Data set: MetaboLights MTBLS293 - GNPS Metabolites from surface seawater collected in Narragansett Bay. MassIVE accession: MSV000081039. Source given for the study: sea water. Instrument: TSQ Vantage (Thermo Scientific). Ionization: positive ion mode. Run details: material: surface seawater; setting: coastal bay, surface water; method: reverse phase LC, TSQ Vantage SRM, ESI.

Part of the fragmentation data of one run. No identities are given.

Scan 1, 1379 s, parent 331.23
mz 106.9708 intens 7
mz 152.8476 intens 5
mz 159.1202 intens 5
mz 169.1742 intens 5
mz 203.2175 intens 3
mz 211.0047 intens 4
mz 218.9471 intens 4
mz 222.7535 intens 4
mz 225.2785 intens 7
mz 226.1256 intens 3
mz 229.1355 intens 10
mz 237.1754 intens 7
mz 242.9577 intens 4
mz 245.2233 intens 15
mz 255.0626 intens 10
mz 256.2177 intens 7
mz 256.9712 intens 7
mz 259.0998 intens 5
mz 265.0096 intens 16
mz 271.1455 intens 19
mz 275.0180 intens 15
mz 281.2378 intens 38
mz 285.2379 intens 4
mz 294.7883 intens 9
mz 299.1414 intens 57
mz 302.9622 intens 4
mz 313.2379 intens 100
mz 317.0384 intens 6

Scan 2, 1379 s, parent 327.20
mz 121.0807 intens 3
mz 135.1033 intens 8
mz 143.1282 intens 3
mz 149.0494 intens 11
mz 155.0861 intens 5
mz 175.0695 intens 14
mz 181.0350 intens 4
mz 215.0690 intens 36
mz 229.1271 intens 28
mz 232.9760 intens 5
mz 243.1625 intens 4
mz 256.8911 intens 5
mz 264.7536 intens 3
mz 268.9271 intens 4
mz 271.2164 intens 10
mz 272.1412 intens 10
mz 275.2962 intens 3
mz 277.1865 intens 11
mz 278.3003 intens 3
mz 280.9678 intens 16
mz 291.3509 intens 34
mz 292.2000 intens 4
mz 295.1776 intens 75
mz 296.9984 intens 5
mz 307.0463 intens 7
mz 308.8499 intens 8
mz 309.3839 intens 100
mz 310.1171 intens 3

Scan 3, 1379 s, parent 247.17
mz 83.0860 intens 4
mz 104.8938 intens 100
mz 106.9576 intens 4
mz 124.0295 intens 11
mz 124.9971 intens 9
mz 133.0830 intens 6
mz 134.0834 intens 4
mz 145.0916 intens 5
mz 163.2051 intens 2
mz 183.1164 intens 3
mz 185.0168 intens 3
mz 186.8355 intens 5
mz 192.1702 intens 4
mz 200.9748 intens 3
mz 203.2603 intens 3
mz 204.1379 intens 6
mz 205.1613 intens 4
mz 205.8242 intens 3
mz 211.0983 intens 4
mz 225.7839 intens 9
mz 229.1142 intens 15
mz 230.0700 intens 5

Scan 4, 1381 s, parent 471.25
mz 191.0446 intens 2
mz 212.2521 intens 2
mz 218.0367 intens 14
mz 247.7394 intens 7
mz 296.0788 intens 6
mz 323.7831 intens 8
mz 340.9255 intens 6
mz 390.1220 intens 3
mz 410.3679 intens 3
mz 412.9769 intens 13
mz 418.2478 intens 4
mz 429.8264 intens 9
mz 430.5291 intens 3
mz 434.8670 intens 5
mz 447.7153 intens 6
mz 453.1448 intens 100
mz 454.1140 intens 2
mz 461.8960 intens 7
mz 462.4243 intens 7

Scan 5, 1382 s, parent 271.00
mz 107.0649 intens 2
mz 123.0252 intens 2
mz 155.0909 intens 4
mz 156.0413 intens 14
mz 166.0527 intens 4
mz 225.0748 intens 3
mz 225.8424 intens 100
mz 228.1623 intens 3
mz 252.1688 intens 21
mz 253.1288 intens 12

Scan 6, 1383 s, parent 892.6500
mz 730.6637 intens 46
mz 833.0685 intens 100
mz 834.5344 intens 37
mz 845.7756 intens 37

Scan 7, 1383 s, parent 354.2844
mz 103.1292 intens 34
mz 104.1414 intens 9
mz 171.0182 intens 17
mz 172.0918 intens 13
mz 174.9309 intens 78
mz 175.9471 intens 48
mz 177.1788 intens 22
mz 180.0567 intens 11
mz 240.1141 intens 9
mz 257.1330 intens 18
mz 271.0503 intens 31
mz 273.3311 intens 35
mz 275.1008 intens 29
mz 281.0487 intens 9
mz 287.3252 intens 24
mz 299.0578 intens 14
mz 300.2789 intens 36
mz 309.2749 intens 66
mz 313.3202 intens 83
mz 313.8768 intens 28
mz 320.3929 intens 16
mz 327.3534 intens 27
mz 331.3712 intens 33
mz 332.0820 intens 12
mz 336.9550 intens 79
mz 338.4161 intens 15
mz 340.3303 intens 44
mz 354.2839 intens 100

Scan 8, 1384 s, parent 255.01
mz 87.9050 intens 100
mz 96.8847 intens 4
mz 100.0588 intens 5
mz 107.0020 intens 5
mz 108.9225 intens 7
mz 120.9753 intens 4
mz 130.0739 intens 21
mz 137.0718 intens 5
mz 149.1532 intens 3
mz 154.9534 intens 6
mz 156.0808 intens 9
mz 161.0475 intens 3
mz 172.1242 intens 5
mz 179.0319 intens 13
mz 181.0654 intens 4
mz 184.9410 intens 6
mz 197.0615 intens 13
mz 197.8577 intens 8
mz 205.2322 intens 6
mz 206.9589 intens 4
mz 209.0486 intens 5
mz 210.2688 intens 10
mz 213.1209 intens 14
mz 222.2222 intens 5
mz 231.7374 intens 5
mz 236.2360 intens 7
mz 237.1041 intens 64
mz 240.2245 intens 5

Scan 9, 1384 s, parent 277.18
mz 120.9258 intens 9
mz 131.1557 intens 5
mz 137.1135 intens 5
mz 147.0394 intens 7
mz 158.9995 intens 13
mz 161.1125 intens 18
mz 165.0738 intens 6
mz 173.0690 intens 10
mz 179.1694 intens 4
mz 189.0569 intens 5
mz 191.0932 intens 6
mz 193.2068 intens 20
mz 199.1689 intens 11
mz 203.1768 intens 3
mz 211.0777 intens 15
mz 217.2632 intens 15
mz 221.1441 intens 15
mz 225.1499 intens 3
mz 227.0959 intens 100
mz 231.2914 intens 7
mz 232.1872 intens 3
mz 235.0818 intens 21
mz 235.8607 intens 7
mz 245.1362 intens 91
mz 249.1624 intens 10
mz 259.1462 intens 35
mz 260.0532 intens 5
mz 268.0099 intens 15

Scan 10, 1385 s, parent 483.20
mz 169.0807 intens 54
mz 181.1143 intens 9
mz 213.1203 intens 18
mz 225.2420 intens 18
mz 250.9449 intens 14
mz 284.1260 intens 10
mz 308.3088 intens 9
mz 311.1182 intens 9
mz 315.1430 intens 11
mz 316.3186 intens 39
mz 319.1194 intens 13
mz 320.2246 intens 46
mz 347.1112 intens 14
mz 366.9906 intens 20
mz 376.3651 intens 30
mz 385.2672 intens 62
mz 414.8672 intens 25
mz 419.1619 intens 26
mz 425.0392 intens 14
mz 438.2199 intens 18
mz 446.2342 intens 37
mz 447.0193 intens 84
mz 450.5161 intens 45
mz 454.8353 intens 33
mz 455.3993 intens 39
mz 464.8530 intens 69
mz 465.4073 intens 100
mz 466.2601 intens 19

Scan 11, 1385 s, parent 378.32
mz 113.8889 intens 6
mz 144.8773 intens 41
mz 149.9618 intens 3
mz 157.0548 intens 2
mz 161.1100 intens 2
mz 216.8433 intens 24
mz 228.1609 intens 4
mz 245.2776 intens 2
mz 251.2048 intens 4
mz 260.0335 intens 4
mz 265.2497 intens 6
mz 269.2862 intens 2
mz 284.1682 intens 11
mz 289.0979 intens 21
mz 293.8733 intens 3
mz 305.7048 intens 3
mz 309.0737 intens 8
mz 321.1708 intens 4
mz 332.1673 intens 4
mz 333.3167 intens 10
mz 335.3636 intens 5
mz 346.3049 intens 2
mz 346.9021 intens 6
mz 349.1183 intens 4
mz 360.2772 intens 75
mz 361.2720 intens 100
mz 362.2038 intens 2
mz 363.0538 intens 2

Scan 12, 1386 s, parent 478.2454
mz 215.9231 intens 16
mz 243.0394 intens 9
mz 248.8921 intens 31
mz 265.2228 intens 32
mz 278.7867 intens 14
mz 282.0726 intens 8
mz 287.2735 intens 44
mz 300.0286 intens 8
mz 331.1409 intens 8
mz 363.2536 intens 19
mz 371.8428 intens 14
mz 381.0020 intens 15
mz 388.7679 intens 38
mz 392.8399 intens 13
mz 394.3457 intens 22
mz 395.2779 intens 48
mz 396.2172 intens 96
mz 398.0022 intens 15
mz 412.6942 intens 10
mz 432.1656 intens 12
mz 435.2678 intens 22
mz 437.2591 intens 28
mz 445.3394 intens 13
mz 459.2099 intens 12
mz 460.7574 intens 49
mz 461.4557 intens 29
mz 468.6902 intens 72
mz 469.3857 intens 100

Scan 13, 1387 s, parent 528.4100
mz 176.9446 intens 3
mz 213.1984 intens 4
mz 265.0692 intens 4
mz 303.1948 intens 2
mz 371.1155 intens 8
mz 387.3353 intens 3
mz 403.2485 intens 3
mz 414.2569 intens 4
mz 423.1963 intens 2
mz 430.1120 intens 3
mz 460.8140 intens 5
mz 470.4124 intens 3
mz 482.7280 intens 6
mz 487.1461 intens 9
mz 510.0186 intens 6
mz 510.7038 intens 19
mz 511.3452 intens 100
mz 513.6015 intens 3
mz 519.6857 intens 13

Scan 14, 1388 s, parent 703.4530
mz 207.0263 intens 16
mz 224.8391 intens 26
mz 263.3047 intens 30
mz 273.1588 intens 28
mz 281.2746 intens 24
mz 295.1609 intens 16
mz 323.0666 intens 48
mz 345.3511 intens 34
mz 373.1780 intens 93
mz 389.3299 intens 27
mz 403.2310 intens 37
mz 423.4310 intens 74
mz 429.0935 intens 31
mz 465.2365 intens 23
mz 479.4232 intens 37
mz 480.8311 intens 18
mz 482.3573 intens 17
mz 483.4357 intens 47
mz 504.0866 intens 36
mz 505.4639 intens 16
mz 532.4468 intens 20
mz 559.2885 intens 18
mz 575.5666 intens 27
mz 645.2643 intens 44
mz 656.9487 intens 45
mz 667.2126 intens 100
mz 667.8582 intens 18
mz 685.1997 intens 33

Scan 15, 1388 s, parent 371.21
mz 110.9675 intens 18
mz 128.9431 intens 29
mz 136.0765 intens 5
mz 146.8942 intens 31
mz 160.9848 intens 6
mz 165.0883 intens 5
mz 219.9353 intens 8
mz 225.1240 intens 9
mz 227.2020 intens 5
mz 229.2734 intens 8
mz 237.1664 intens 6
mz 240.9249 intens 30
mz 253.1203 intens 5
mz 258.9423 intens 100
mz 273.0541 intens 5
mz 277.1873 intens 5
mz 279.2640 intens 6
mz 289.0305 intens 16
mz 299.0384 intens 40
mz 300.1057 intens 6
mz 302.9629 intens 10
mz 316.0843 intens 4
mz 321.3056 intens 9
mz 324.0923 intens 11
mz 329.7541 intens 17
mz 334.9351 intens 10
mz 342.3409 intens 5
mz 353.2823 intens 30

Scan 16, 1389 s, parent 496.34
mz 141.9153 intens 4
mz 184.2193 intens 4
mz 261.1792 intens 5
mz 294.7890 intens 2
mz 317.1155 intens 8
mz 318.1142 intens 3
mz 351.0650 intens 16
mz 366.1873 intens 6
mz 376.2196 intens 8
mz 384.3911 intens 8
mz 396.9579 intens 5
mz 401.9539 intens 4
mz 433.1978 intens 4
mz 437.0458 intens 23
mz 440.0398 intens 5
mz 451.0767 intens 7
mz 454.2837 intens 29
mz 455.1530 intens 4
mz 478.3083 intens 100

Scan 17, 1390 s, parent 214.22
mz 130.0641 intens 100
mz 158.1050 intens 19
mz 172.9512 intens 12
mz 185.9885 intens 3
mz 196.1484 intens 8

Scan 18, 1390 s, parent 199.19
mz 68.9063 intens 7
mz 72.0285 intens 3
mz 80.9967 intens 5
mz 82.9462 intens 20
mz 84.0371 intens 9
mz 86.0864 intens 5
mz 93.0773 intens 4
mz 94.0027 intens 6
mz 94.9682 intens 4
mz 97.0196 intens 12
mz 97.9660 intens 12
mz 99.9985 intens 6
mz 108.0370 intens 9
mz 110.0061 intens 3
mz 111.0529 intens 7
mz 115.0291 intens 3
mz 121.0191 intens 4
mz 122.0040 intens 4
mz 128.0548 intens 5
mz 136.0747 intens 4
mz 139.0485 intens 5
mz 158.0649 intens 20
mz 163.1612 intens 6
mz 167.0503 intens 4
mz 171.0660 intens 13
mz 181.1871 intens 47
mz 182.0024 intens 5
mz 199.1862 intens 100

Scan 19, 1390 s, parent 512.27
mz 161.0643 intens 18
mz 249.1127 intens 8
mz 251.2292 intens 28
mz 268.7500 intens 3
mz 297.2924 intens 10
mz 312.0472 intens 4
mz 321.2134 intens 6
mz 325.1626 intens 28
mz 342.8716 intens 13
mz 363.0351 intens 14
mz 367.2431 intens 18
mz 373.2443 intens 17
mz 386.7818 intens 6
mz 397.1885 intens 22
mz 414.5011 intens 20
mz 429.1505 intens 27
mz 431.4482 intens 13
mz 441.3078 intens 43
mz 450.0536 intens 27
mz 459.0347 intens 72
mz 469.0573 intens 18
mz 474.3164 intens 19
mz 475.4964 intens 29
mz 480.0426 intens 17
mz 487.1244 intens 7
mz 494.1259 intens 100
mz 506.5009 intens 33

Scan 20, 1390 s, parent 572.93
mz 245.2825 intens 4
mz 253.1210 intens 2
mz 293.1574 intens 4
mz 306.8676 intens 9
mz 316.9676 intens 36
mz 317.8698 intens 7
mz 318.8595 intens 100
mz 323.3188 intens 10
mz 336.7841 intens 2
mz 347.2479 intens 6
mz 415.3685 intens 2
mz 421.2638 intens 16
mz 470.4525 intens 3
mz 475.3328 intens 3
mz 487.2313 intens 3
mz 493.3267 intens 4
mz 513.1747 intens 7
mz 537.1924 intens 9
mz 541.6282 intens 3
mz 549.3379 intens 5
mz 554.1252 intens 13
mz 555.0638 intens 47
mz 563.3568 intens 16
mz 564.0663 intens 4

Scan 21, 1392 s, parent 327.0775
mz 144.1583 intens 6
mz 152.0303 intens 12
mz 153.0134 intens 18
mz 154.0083 intens 14
mz 171.0830 intens 6
mz 173.1675 intens 5
mz 187.1796 intens 3
mz 189.1649 intens 5
mz 214.9846 intens 35
mz 216.0027 intens 90
mz 228.2141 intens 8
mz 229.1924 intens 39
mz 230.2352 intens 53
mz 232.9492 intens 33
mz 234.0293 intens 100
mz 235.0838 intens 5
mz 239.1787 intens 4
mz 246.2602 intens 9
mz 251.9992 intens 22
mz 271.3175 intens 3
mz 282.1921 intens 3
mz 286.9028 intens 3
mz 290.9533 intens 3
mz 292.1666 intens 10
mz 296.3158 intens 5
mz 297.2592 intens 5
mz 309.3461 intens 22
mz 310.1669 intens 31

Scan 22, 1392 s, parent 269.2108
mz 154.9830 intens 36
mz 156.0559 intens 35
mz 225.8910 intens 10
mz 234.1984 intens 4
mz 251.0909 intens 3
mz 252.0829 intens 100

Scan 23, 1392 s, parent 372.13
mz 110.8929 intens 26
mz 129.0847 intens 48
mz 146.9337 intens 39
mz 241.9753 intens 5
mz 255.1178 intens 6
mz 257.1612 intens 5
mz 258.8851 intens 69
mz 260.0499 intens 14
mz 267.3274 intens 4
mz 284.0783 intens 7
mz 288.2024 intens 8
mz 289.2351 intens 7
mz 290.1805 intens 18
mz 295.2902 intens 8
mz 298.1473 intens 5
mz 313.1596 intens 10
mz 315.2443 intens 6
mz 317.0082 intens 7
mz 326.1326 intens 14
mz 327.0110 intens 100
mz 331.0816 intens 11
mz 336.0951 intens 5
mz 342.2471 intens 12
mz 344.9733 intens 6
mz 353.3148 intens 19
mz 354.1694 intens 18
mz 354.9468 intens 29
mz 363.8584 intens 11

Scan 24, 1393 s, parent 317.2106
mz 96.9543 intens 3
mz 139.0447 intens 3
mz 149.0991 intens 2
mz 169.1683 intens 6
mz 181.1371 intens 5
mz 182.9635 intens 6
mz 185.1744 intens 9
mz 187.2102 intens 11
mz 203.1138 intens 14
mz 205.0737 intens 15
mz 210.9758 intens 3
mz 212.9957 intens 3
mz 217.0711 intens 2
mz 229.1207 intens 32
mz 233.1957 intens 4
mz 235.9775 intens 2
mz 239.2047 intens 3
mz 253.2871 intens 4
mz 257.0923 intens 3
mz 263.2272 intens 7
mz 271.0887 intens 7
mz 275.8241 intens 4
mz 281.1651 intens 27
mz 289.1797 intens 2
mz 299.1707 intens 100

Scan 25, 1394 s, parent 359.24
mz 120.9825 intens 5
mz 133.9557 intens 3
mz 135.0485 intens 11
mz 181.0910 intens 4
mz 199.0200 intens 7
mz 199.8680 intens 4
mz 200.9439 intens 2
mz 230.9615 intens 2
mz 247.0602 intens 3
mz 251.0244 intens 2
mz 260.1220 intens 3
mz 275.3368 intens 4
mz 278.1323 intens 3
mz 280.2933 intens 7
mz 281.0253 intens 2
mz 287.1617 intens 4
mz 299.3358 intens 6
mz 301.2939 intens 3
mz 315.2198 intens 9
mz 315.8654 intens 4
mz 317.0465 intens 5
mz 317.9699 intens 35
mz 318.8310 intens 8
mz 323.3442 intens 14
mz 328.0361 intens 41
mz 331.0604 intens 6
mz 341.1684 intens 100
mz 342.0521 intens 13

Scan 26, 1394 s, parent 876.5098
mz 251.2023 intens 13
mz 293.1727 intens 13
mz 372.8680 intens 12
mz 397.3717 intens 7
mz 421.4488 intens 9
mz 439.2132 intens 5
mz 447.0833 intens 3
mz 456.8630 intens 13
mz 457.4479 intens 22
mz 483.4905 intens 30
mz 503.6721 intens 9
mz 769.6133 intens 27
mz 787.3516 intens 60
mz 805.2876 intens 86
mz 823.3040 intens 100
mz 823.8334 intens 4
mz 841.1830 intens 67

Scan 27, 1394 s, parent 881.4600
mz 269.1258 intens 12
mz 365.3236 intens 5
mz 412.0058 intens 8
mz 423.2815 intens 7
mz 493.3428 intens 9
mz 539.4900 intens 31
mz 647.4607 intens 5
mz 707.3841 intens 8
mz 807.5359 intens 7
mz 819.3264 intens 5
mz 819.8369 intens 7
mz 823.4208 intens 6
mz 837.4355 intens 100
mz 845.5340 intens 5
mz 853.7020 intens 7

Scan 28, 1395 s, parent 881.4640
mz 336.0295 intens 3
mz 381.2937 intens 4
mz 437.4548 intens 17
mz 478.1159 intens 5
mz 521.2632 intens 14
mz 539.3397 intens 38
mz 540.5095 intens 6
mz 569.1114 intens 5
mz 569.6347 intens 20
mz 649.5908 intens 13
mz 713.3682 intens 5
mz 740.7198 intens 9
mz 779.7933 intens 2
mz 789.5913 intens 11
mz 804.5439 intens 13
mz 808.5418 intens 15
mz 819.5646 intens 29
mz 823.3179 intens 10
mz 832.3439 intens 6
mz 837.4662 intens 96
mz 838.4339 intens 100
mz 853.3818 intens 37
mz 854.4680 intens 4
mz 862.9897 intens 8
mz 863.7429 intens 26

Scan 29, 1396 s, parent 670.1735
mz 278.9525 intens 9
mz 285.7377 intens 23
mz 287.1667 intens 4
mz 327.1909 intens 12
mz 329.2040 intens 27
mz 411.0778 intens 70
mz 414.2500 intens 4
mz 415.3792 intens 11
mz 421.3668 intens 29
mz 443.2989 intens 10
mz 444.4537 intens 7
mz 452.3661 intens 24
mz 485.3201 intens 29
mz 490.3333 intens 5
mz 495.9133 intens 38
mz 533.7074 intens 10
mz 534.6997 intens 53
mz 549.2803 intens 8
mz 596.0307 intens 32
mz 608.9953 intens 41
mz 609.5123 intens 22
mz 610.0859 intens 52
mz 637.4167 intens 5
mz 641.0376 intens 8
mz 651.1555 intens 19
mz 652.0542 intens 100

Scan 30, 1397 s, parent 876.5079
mz 414.2279 intens 8
mz 432.3794 intens 9
mz 470.8754 intens 11
mz 529.2051 intens 6
mz 558.0039 intens 5
mz 564.4779 intens 13
mz 614.3603 intens 3
mz 615.4933 intens 18
mz 657.4471 intens 3
mz 670.2186 intens 3
mz 678.3976 intens 12
mz 704.2576 intens 9
mz 770.0050 intens 13
mz 780.6093 intens 4
mz 787.9543 intens 20
mz 788.5916 intens 47
mz 805.0339 intens 4
mz 806.4548 intens 32
mz 823.7304 intens 9
mz 824.2320 intens 75
mz 842.3139 intens 100

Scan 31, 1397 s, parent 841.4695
mz 395.2972 intens 2
mz 397.2784 intens 3
mz 623.4061 intens 11
mz 681.1381 intens 16
mz 705.0060 intens 11
mz 739.4948 intens 5
mz 759.6116 intens 5
mz 765.1671 intens 8
mz 769.1436 intens 24
mz 780.4413 intens 2
mz 787.3391 intens 26
mz 799.0424 intens 2
mz 804.6495 intens 9
mz 805.2926 intens 54
mz 823.2252 intens 100

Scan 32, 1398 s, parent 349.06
mz 121.1021 intens 11
mz 149.0897 intens 9
mz 173.1222 intens 8
mz 201.0726 intens 8
mz 209.1128 intens 26
mz 227.1600 intens 6
mz 235.1469 intens 12
mz 250.1777 intens 11
mz 265.2307 intens 12
mz 269.1934 intens 6
mz 270.1421 intens 8
mz 271.2227 intens 15
mz 279.1545 intens 6
mz 280.2195 intens 12
mz 280.9969 intens 21
mz 285.3376 intens 8
mz 286.3188 intens 9
mz 299.0079 intens 10
mz 304.1552 intens 14
mz 306.1941 intens 26
mz 312.7949 intens 16
mz 313.3081 intens 23
mz 317.3307 intens 12
mz 328.6685 intens 18
mz 330.2671 intens 10
mz 331.1923 intens 100
mz 333.0872 intens 19
mz 334.1733 intens 16

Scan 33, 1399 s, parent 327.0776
mz 151.9000 intens 7
mz 152.9866 intens 23
mz 171.0566 intens 12
mz 175.0987 intens 2
mz 214.9380 intens 100
mz 215.9844 intens 6
mz 227.0491 intens 5
mz 228.1356 intens 26
mz 229.0765 intens 51
mz 230.1113 intens 7
mz 232.9382 intens 99
mz 234.1195 intens 6
mz 251.0074 intens 25
mz 267.1396 intens 4
mz 270.0978 intens 7
mz 291.0276 intens 16
mz 309.2026 intens 26
mz 310.0003 intens 3

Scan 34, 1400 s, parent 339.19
mz 141.1200 intens 5
mz 214.2707 intens 5
mz 225.9156 intens 2
mz 231.1394 intens 6
mz 255.2086 intens 10
mz 265.1124 intens 7
mz 269.0988 intens 3
mz 271.1675 intens 7
mz 275.3395 intens 4
mz 283.0736 intens 14
mz 285.2309 intens 2
mz 293.2651 intens 3
mz 296.2733 intens 21
mz 297.2072 intens 22
mz 298.2614 intens 3
mz 303.2885 intens 7
mz 310.1255 intens 7
mz 320.0954 intens 4
mz 321.1744 intens 45
mz 324.1196 intens 100
mz 325.3580 intens 19

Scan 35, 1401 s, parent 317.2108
mz 117.0425 intens 5
mz 129.8840 intens 7
mz 136.1679 intens 5
mz 147.0552 intens 8
mz 150.1836 intens 9
mz 167.9718 intens 4
mz 176.0824 intens 7
mz 184.0569 intens 4
mz 184.9902 intens 10
mz 185.9472 intens 14
mz 187.0403 intens 9
mz 201.9931 intens 6
mz 205.1827 intens 5
mz 206.1264 intens 40
mz 211.1245 intens 5
mz 212.1038 intens 13
mz 226.0243 intens 9
mz 229.2565 intens 16
mz 230.1156 intens 33
mz 250.3094 intens 5
mz 251.1597 intens 5
mz 252.2339 intens 7
mz 259.0498 intens 5
mz 264.2361 intens 8
mz 271.8075 intens 5
mz 282.2596 intens 41
mz 286.1339 intens 7
mz 300.2304 intens 100

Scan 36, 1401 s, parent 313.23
mz 129.0826 intens 8
mz 130.9598 intens 11
mz 135.1032 intens 9
mz 143.0093 intens 9
mz 152.8194 intens 7
mz 154.8869 intens 25
mz 156.9781 intens 15
mz 161.0583 intens 8
mz 171.1651 intens 7
mz 183.0198 intens 9
mz 184.9951 intens 10
mz 198.9847 intens 7
mz 201.0887 intens 17
mz 203.0192 intens 10
mz 204.8434 intens 33
mz 209.2593 intens 12
mz 211.1645 intens 17
mz 213.2657 intens 11
mz 232.0678 intens 10
mz 253.2878 intens 8
mz 257.1802 intens 8
mz 267.2715 intens 32
mz 268.2600 intens 12
mz 269.1638 intens 8
mz 269.9573 intens 8
mz 281.0706 intens 12
mz 285.2292 intens 27
mz 295.1187 intens 100

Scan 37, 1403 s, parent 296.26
mz 116.0781 intens 3
mz 119.0381 intens 5
mz 121.0107 intens 6
mz 141.0220 intens 8
mz 155.9246 intens 3
mz 183.1712 intens 6
mz 195.2008 intens 5
mz 233.1679 intens 4
mz 241.0459 intens 8
mz 243.1437 intens 7
mz 254.8752 intens 3
mz 261.1739 intens 13
mz 278.1435 intens 11
mz 279.2057 intens 100

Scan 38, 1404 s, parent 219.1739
mz 121.0462 intens 3
mz 144.8673 intens 3
mz 147.0250 intens 5
mz 175.0284 intens 3
mz 177.0867 intens 3
mz 187.0321 intens 3
mz 188.1071 intens 2
mz 200.9133 intens 14
mz 203.0487 intens 100
mz 206.9002 intens 2

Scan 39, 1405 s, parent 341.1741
mz 229.0185 intens 15
mz 285.1387 intens 100
mz 296.2214 intens 2
mz 323.1786 intens 13

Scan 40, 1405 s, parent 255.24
mz 130.0775 intens 100
mz 155.0825 intens 3
mz 155.9571 intens 15
mz 211.1644 intens 2
mz 212.9325 intens 2
mz 214.0317 intens 4
mz 237.0267 intens 13

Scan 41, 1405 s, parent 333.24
mz 138.9794 intens 3
mz 149.0851 intens 3
mz 153.1183 intens 21
mz 164.8558 intens 16
mz 167.1710 intens 5
mz 175.0927 intens 37
mz 177.9762 intens 5
mz 188.9514 intens 4
mz 201.2256 intens 9
mz 204.8948 intens 4
mz 208.8472 intens 21
mz 217.1230 intens 6
mz 219.0839 intens 17
mz 220.9709 intens 100
mz 239.1726 intens 4
mz 251.2094 intens 8
mz 254.0592 intens 4
mz 255.0554 intens 33
mz 257.1530 intens 4
mz 262.0598 intens 4
mz 271.9926 intens 9
mz 277.1739 intens 19
mz 280.2306 intens 4
mz 290.1647 intens 5
mz 301.8234 intens 9
mz 310.7983 intens 7
mz 314.9721 intens 99
mz 315.9531 intens 12

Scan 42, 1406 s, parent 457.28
mz 185.1970 intens 8
mz 197.0854 intens 4
mz 271.7239 intens 6
mz 290.1275 intens 2
mz 292.2920 intens 2
mz 299.2027 intens 4
mz 313.1384 intens 100
mz 314.3002 intens 8
mz 320.9555 intens 2
mz 337.3011 intens 3
mz 351.2339 intens 4
mz 369.2773 intens 38
mz 375.3514 intens 5
mz 385.9860 intens 11
mz 389.1158 intens 3
mz 397.3011 intens 7
mz 403.4650 intens 10
mz 411.4283 intens 7
mz 416.1479 intens 6
mz 421.4848 intens 11
mz 425.1189 intens 3
mz 438.3072 intens 6
mz 439.2579 intens 29

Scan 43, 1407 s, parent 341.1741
mz 228.9948 intens 15
mz 230.1321 intens 7
mz 285.0850 intens 84
mz 286.1307 intens 100
mz 324.2177 intens 3

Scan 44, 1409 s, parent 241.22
mz 78.9200 intens 18
mz 80.9157 intens 41
mz 82.9025 intens 13
mz 93.0575 intens 11
mz 106.9625 intens 20
mz 109.1131 intens 100
mz 111.0661 intens 10
mz 121.0460 intens 30
mz 122.9514 intens 54
mz 126.9546 intens 5
mz 135.0430 intens 87
mz 139.0330 intens 8
mz 140.9154 intens 5
mz 149.0844 intens 56
mz 157.1643 intens 7
mz 162.9866 intens 18
mz 185.2377 intens 5
mz 194.8124 intens 6
mz 199.0997 intens 19
mz 200.0575 intens 17
mz 201.0481 intens 6
mz 202.0640 intens 5
mz 203.0237 intens 12
mz 209.2309 intens 10
mz 213.1375 intens 9
mz 220.2158 intens 15
mz 223.1990 intens 66
mz 224.2560 intens 6

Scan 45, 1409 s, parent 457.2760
mz 161.1814 intens 4
mz 261.0402 intens 5
mz 313.0415 intens 100
mz 321.9644 intens 6
mz 339.0661 intens 3
mz 345.0784 intens 3
mz 350.9140 intens 4
mz 351.7809 intens 4
mz 353.0744 intens 4
mz 358.3724 intens 5
mz 369.1636 intens 59
mz 369.6840 intens 5
mz 370.3032 intens 5
mz 370.9307 intens 4
mz 383.0673 intens 3
mz 396.3465 intens 15
mz 398.4120 intens 3
mz 405.1417 intens 4
mz 417.1341 intens 4
mz 421.3691 intens 3
mz 427.1407 intens 6
mz 439.0357 intens 4
mz 440.7700 intens 14
mz 449.4705 intens 15

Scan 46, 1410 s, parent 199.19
mz 69.9921 intens 7
mz 82.9423 intens 24
mz 83.9574 intens 11
mz 92.9260 intens 8
mz 95.8776 intens 12
mz 96.9926 intens 28
mz 98.0304 intens 24
mz 100.0777 intens 12
mz 100.9527 intens 7
mz 107.0417 intens 16
mz 108.1139 intens 9
mz 111.0303 intens 12
mz 112.1119 intens 6
mz 120.9799 intens 9
mz 121.9978 intens 21
mz 128.0910 intens 9
mz 129.1115 intens 13
mz 143.1547 intens 11
mz 148.9805 intens 9
mz 153.0581 intens 11
mz 155.1369 intens 7
mz 156.0305 intens 14
mz 157.1050 intens 10
mz 158.0334 intens 58
mz 163.0742 intens 8
mz 171.0583 intens 18
mz 180.9141 intens 100
mz 182.1466 intens 8

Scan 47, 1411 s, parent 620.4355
mz 205.0293 intens 3
mz 207.0773 intens 2
mz 295.9129 intens 8
mz 309.2076 intens 7
mz 315.3836 intens 5
mz 321.0397 intens 2
mz 353.1218 intens 3
mz 365.2036 intens 3
mz 367.4500 intens 3
mz 389.2885 intens 7
mz 396.3669 intens 4
mz 447.2181 intens 7
mz 472.4560 intens 3
mz 491.1183 intens 11
mz 495.7423 intens 2
mz 503.0165 intens 6
mz 515.3635 intens 3
mz 534.0325 intens 3
mz 552.0454 intens 6
mz 559.3615 intens 3
mz 560.2424 intens 4
mz 572.5805 intens 4
mz 574.6736 intens 3
mz 579.2247 intens 2
mz 585.0742 intens 7
mz 586.1219 intens 10
mz 591.8723 intens 2
mz 603.2294 intens 100

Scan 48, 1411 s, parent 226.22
mz 81.0107 intens 2
mz 95.0581 intens 4
mz 97.0182 intens 2
mz 100.0501 intens 3
mz 108.9779 intens 7
mz 111.0500 intens 3
mz 113.9288 intens 5
mz 121.0351 intens 5
mz 122.9482 intens 4
mz 128.1336 intens 6
mz 135.0959 intens 9
mz 137.1243 intens 3
mz 139.0855 intens 4
mz 142.1204 intens 4
mz 149.1713 intens 4
mz 156.0438 intens 4
mz 170.0940 intens 3
mz 184.9441 intens 5
mz 191.0957 intens 79
mz 208.1586 intens 3
mz 209.1230 intens 100

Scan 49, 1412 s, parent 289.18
mz 107.1210 intens 21
mz 120.9571 intens 8
mz 144.9741 intens 5
mz 159.1569 intens 8
mz 177.0539 intens 18
mz 188.9923 intens 17
mz 193.1956 intens 5
mz 215.1507 intens 35
mz 219.1147 intens 10
mz 221.0771 intens 45
mz 231.0362 intens 10
mz 233.0500 intens 92
mz 239.2977 intens 5
mz 243.0407 intens 5
mz 244.1641 intens 14
mz 247.7852 intens 37
mz 257.1200 intens 5
mz 271.2269 intens 100
mz 272.0817 intens 65
mz 274.0327 intens 12
mz 279.8970 intens 17

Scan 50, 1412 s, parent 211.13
mz 80.9616 intens 2
mz 108.8618 intens 4
mz 113.0018 intens 3
mz 127.0808 intens 3
mz 137.0621 intens 21
mz 154.9894 intens 100
mz 165.0791 intens 6
mz 169.1516 intens 3
mz 192.9804 intens 54

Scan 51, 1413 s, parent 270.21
mz 107.0107 intens 9
mz 123.9825 intens 3
mz 155.0060 intens 15
mz 156.0570 intens 28
mz 182.0476 intens 4
mz 200.2305 intens 5
mz 211.1705 intens 2
mz 212.2245 intens 7
mz 213.2144 intens 11
mz 214.1680 intens 22
mz 225.1358 intens 3
mz 225.7976 intens 44
mz 228.1717 intens 7
mz 229.2586 intens 2
mz 234.2175 intens 3
mz 236.1768 intens 2
mz 241.0542 intens 2
mz 243.0592 intens 4
mz 249.8479 intens 3
mz 252.0812 intens 100
